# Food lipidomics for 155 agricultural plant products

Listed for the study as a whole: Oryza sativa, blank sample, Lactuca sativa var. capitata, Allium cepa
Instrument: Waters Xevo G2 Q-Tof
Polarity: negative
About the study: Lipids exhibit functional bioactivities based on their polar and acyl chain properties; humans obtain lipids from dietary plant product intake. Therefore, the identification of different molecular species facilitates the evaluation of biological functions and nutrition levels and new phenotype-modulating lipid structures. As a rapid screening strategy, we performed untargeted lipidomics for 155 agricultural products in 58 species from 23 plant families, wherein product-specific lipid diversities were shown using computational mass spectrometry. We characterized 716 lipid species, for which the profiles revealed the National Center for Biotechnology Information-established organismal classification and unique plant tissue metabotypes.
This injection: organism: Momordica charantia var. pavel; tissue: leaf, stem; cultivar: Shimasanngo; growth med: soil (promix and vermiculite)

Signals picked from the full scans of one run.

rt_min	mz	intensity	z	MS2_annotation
4.06	826.564	1.4e4	1
4.06	685.485	7.4e3	1
4.06	827.564	6.8e3	1
4.06	738.509	5.3e3	-
4.06	861.549	2.0e3	1
4.06	733.508	1.3e3	-
4.09	962.616	3.0e3	-
4.09	659.470	2.2e3	1
4.09	596.493	1.2e3	-
4.11	847.559	3.6e3	1
4.11	688.496	3.3e3	1
4.12	735.521	3.3e3	1
4.12	776.546	2.5e3	-
4.15	787.517	3.6e3	1
4.15	836.561	8.8e2	-
4.17	797.544	5.4e4	1
4.17	711.501	2.7e3	-
4.17	1556.113	1.3e3	1
4.17	811.558	1.2e3	-
4.19	802.563	3.2e4	1
4.19	1467.041	2.4e3	-
4.19	661.483	2.0e3	1
4.21	714.510	4.5e4	1	PE 34:2, C39H74NO8P [M-H]-
4.21	747.521	3.5e4	1	PG 34:1, C40H77O10P [M-H]-
4.21	1496.056	1.6e3	-
4.21	1526.064	1.6e3	-
4.21	1464.041	1.2e3	1
4.21	1472.069	1.1e3	-
4.21	743.535	1.1e3	-
4.21	847.449	1.0e3	-
4.25	823.561	1.7e4	1
4.25	937.613	5.7e3	1
4.25	840.555	2.8e3	-
4.25	742.543	2.2e3	-
4.25	988.635	1.9e3	1
4.25	1493.058	9.9e2	-
4.27	687.496	2.9e3	-
4.32	749.536	4.0e4	1	PG 34:0, C40H79O10P [M-H]-
4.32	1500.070	3.4e3	1
4.32	560.484	2.1e3	-
4.32	561.481	1.1e3	-
4.32	1498.095	1.0e3	1
4.34	746.573	5.1e3	1
4.34	849.580	1.1e3	-
4.34	1533.112	1.1e3	1
4.34	849.464	9.6e2	-
4.35	768.552	1.6e3	-
4.37	828.577	2.5e4	1
4.37	740.525	1.2e4	1	PE 36:3, C41H76NO8P [M-H]-
4.37	1526.121	9.2e2	-
4.40	778.563	3.8e3	1
4.40	480.443	3.0e3	-
4.40	713.515	1.6e3	-
4.40	779.565	1.5e3	1
4.40	818.556	9.9e2	-
4.40	831.597	9.6e2	-
4.40	789.528	9.5e2	-
4.40	769.562	8.5e2	-
4.40	812.542	8.1e2	-
4.42	799.559	5.2e3	1
4.43	411.384	3.3e3	1
4.43	816.563	2.0e3	-
4.43	854.593	1.1e3	-
4.44	804.574	7.4e3	1
4.46	971.507	1.3e3	-
4.47	716.523	2.3e3	1
4.47	931.491	1.5e3	-
4.47	1068.488	1.2e3	-
4.49	951.510	3.7e5	1
4.49	965.526	9.2e3	1
4.49	952.972	9.2e2	-
4.51	941.482	2.1e3	1
4.51	197.810	1.5e3	-
4.51	989.540	1.4e3	-
4.51	195.813	9.2e2	-
4.53	968.505	6.7e3	1
4.53	1065.488	5.1e3	1
4.53	1001.536	1.1e3	1
4.55	990.535	3.4e3	1
4.55	1019.521	8.5e2	1
4.56	760.589	1.2e3	1
4.58	825.572	3.0e3	1
4.58	946.674	1.2e3	-
4.58	842.564	9.7e2	1
4.58	689.518	9.3e2	-
4.60	775.554	2.3e3	1
4.60	744.550	1.2e3	1
4.62	742.538	4.1e3	1
4.62	1015.653	8.8e2	-
4.63	821.560	8.5e2	-
4.64	830.589	1.0e4	1	PC 36:2, C44H84NO8P [M+HCOO]-
4.67	832.593	1.7e3	-
4.67	800.542	1.1e3	-
4.68	802.561	1.8e3	1
4.68	367.359	1.5e3	-
4.68	598.516	8.6e2	-
4.70	581.527	3.3e3	-
4.70	933.503	1.6e3	1
4.70	820.561	8.9e2	-
4.71	158.972	1.2e3	-
4.74	774.601	2.1e4	1
4.74	1550.206	1.7e3	1
4.74	874.527	1.5e3	-
4.74	1013.535	9.6e2	1
4.76	951.512	6.7e4	1
4.76	968.507	3.4e3	1
4.76	990.544	3.1e3	-
4.76	1065.494	2.1e3	1
4.76	965.531	1.8e3	1
4.76	991.533	1.5e3	-
4.77	941.493	1.2e3	-
4.81	994.695	9.8e2	-
4.81	1591.246	9.1e2	1
4.82	860.646	1.5e4	1	C47H90NO12-
4.82	814.640	7.1e3	1
4.82	850.618	6.9e3	1
4.82	877.638	6.3e3	1
4.82	768.555	2.5e3	-
4.82	912.610	1.2e3	-
4.85	974.624	2.0e3	1
4.86	508.475	3.9e3	1
4.87	669.448	8.6e2	1
4.88	856.603	2.0e3	1
4.90	828.584	8.4e2	-
4.90	758.604	4.3e3	1
4.90	440.419	1.4e3	-
4.90	841.581	2.3e3	-
4.90	777.622	1.9e3	1
4.91	158.976	1.1e3	-
4.92	840.575	4.6e3	-
4.92	776.616	3.9e3	-
4.92	830.596	1.2e3	-
4.92	842.582	9.5e2	1
4.92	998.526	8.8e2	-
4.92	439.416	2.5e3	-
4.92	857.608	1.1e3	-
4.92	450.350	1.0e3	-
4.92	109.041	9.1e2	-
4.93	761.622	1.0e3	1
4.93	1014.513	8.4e2	-
4.94	845.659	8.2e2	-
4.96	935.517	1.2e4	1
4.97	788.616	3.6e3	1
4.97	859.623	1.2e3	-
4.97	834.619	9.8e2	1
4.97	951.510	8.6e2	-
4.98	842.628	2.0e3	-
4.98	180.840	1.1e3	-
5.00	997.517	1.9e3	-
5.00	158.975	1.5e3	-
5.01	996.713	1.7e3	1
5.01	832.606	2.8e3	1
5.01	996.705	1.5e3	1
5.02	998.520	1.7e3	1
5.02	531.441	1.5e3	-
5.02	461.401	1.1e3	1
5.02	691.434	8.3e2	-
5.03	767.558	1.5e3	-
5.04	829.655	1.2e3	-
5.04	760.625	1.1e3	-
5.04	100.934	1.6e3	-
5.04	926.623	8.4e2	1
5.05	828.656	1.2e3	-
5.05	854.592	8.8e2	-
5.05	874.662	4.0e3	1
5.05	891.650	2.3e3	1
5.05	955.543	8.0e2	-
5.06	543.464	3.3e3	1
5.06	988.642	1.0e3	-
5.06	864.632	2.9e3	1
5.06	865.632	1.3e3	-
5.06	842.596	1.1e3	-
5.07	770.569	1.4e3	1
5.10	953.528	4.0e3	-
5.10	503.411	2.1e3	-
5.10	955.533	1.7e3	-
5.10	760.622	1.6e3	-
5.10	997.523	1.3e3	-
5.10	197.808	9.2e2	-
5.11	158.976	1.3e3	-
5.12	842.586	1.2e3	-
5.13	999.515	1.1e3	-
5.13	772.626	8.9e2	-
5.14	841.579	1.2e3	-
5.14	970.526	4.9e3	1
5.15	987.510	9.8e2	-
5.15	981.519	1.1e3	-
5.15	840.570	1.6e3	-
5.15	972.526	1.3e3	-
5.16	969.524	5.2e3	-
5.16	609.558	3.7e3	1
5.16	877.620	3.3e3	1
5.16	158.975	1.2e3	-
5.16	626.549	1.0e3	1
5.18	802.634	8.3e3	1
5.19	698.593	1.0e4	1	C41H80NO7-
5.19	715.584	7.5e3	1
5.19	652.588	5.1e3	1
5.19	812.572	4.9e3	1
5.19	688.569	4.3e3	-
